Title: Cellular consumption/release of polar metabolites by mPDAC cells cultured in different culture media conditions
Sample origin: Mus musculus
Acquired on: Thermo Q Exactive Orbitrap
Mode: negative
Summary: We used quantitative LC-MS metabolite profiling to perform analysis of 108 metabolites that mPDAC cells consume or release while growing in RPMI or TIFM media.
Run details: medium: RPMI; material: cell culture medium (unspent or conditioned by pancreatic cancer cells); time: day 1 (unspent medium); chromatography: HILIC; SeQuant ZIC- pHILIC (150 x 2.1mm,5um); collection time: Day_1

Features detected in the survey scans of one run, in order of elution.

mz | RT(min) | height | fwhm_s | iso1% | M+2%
523.370 | 7.28 | 2.5e4 | 11 | - | -
308.019 | 7.30 | 1.5e5 | 31 | - | -
192.913 | 7.30 | 1.1e5 | 79 | - | -
201.041 | 7.30 | 5.5e4 | 16 | - | -
141.987 | 7.30 | 3.9e4 | 17 | - | -
178.967 | 7.30 | 2.6e4 | 48 | - | -
662.391 | 7.30 | 2.5e4 | 28 | - | -
428.841 | 7.32 | 2.6e4 | 44 | - | -
244.961 | 7.34 | 3.0e4 | 20 | - | -
231.125 | 7.34 | 2.4e4 | 11 | - | -
248.080 | 7.34 | 1.9e4 | 11 | - | -
163.083 | 7.36 | 5.2e4 | 13 | - | -
202.670 | 7.36 | 2.5e4 | 8 | - | -
93.997 | 7.36 | 2.4e4 | 10 | - | -
352.860 | 7.36 | 1.9e4 | 17 | - | -
194.097 | 7.38 | 5.6e4 | 10 | - | -
187.074 | 7.38 | 5.0e4 | 8 | - | -
122.976 | 7.38 | 2.6e4 | 28 | - | -
168.974 | 7.38 | 2.3e4 | 13 | - | -
553.863 | 7.38 | 2.1e4 | 7 | - | -
146.047 | 7.40 | 1.7e5 | 8 | - | -
88.005 | 7.40 | 1.6e5 | 25 | - | -
84.991 | 7.40 | 1.5e5 | 26 | - | -
297.000 | 7.40 | 9.8e4 | 34 | - | -
278.932 | 7.40 | 4.8e4 | 14 | - | -
159.060 | 7.40 | 4.1e4 | 7 | - | -
142.984 | 7.40 | 3.2e4 | 30 | - | -
150.964 | 7.40 | 3.1e4 | 17 | - | -
152.979 | 7.40 | 2.7e4 | 14 | - | -
200.954 | 7.40 | 2.4e4 | 16 | - | -
80.975 | 7.40 | 2.4e4 | 23 | - | -
149.048 | 7.42 | 1.9e5 | 7 | - | -
144.031 | 7.42 | 1.3e5 | 8 | - | -
112.986 | 7.42 | 1.2e5 | 14 | - | -
76.971 | 7.42 | 8.3e4 | 7 | - | -
219.964 | 7.42 | 5.8e4 | 11 | - | -
323.015 | 7.42 | 5.8e4 | 8 | - | -
131.038 | 7.42 | 4.9e4 | 7 | - | -
190.956 | 7.42 | 4.6e4 | 17 | - | -
128.981 | 7.42 | 4.0e4 | 24 | - | -
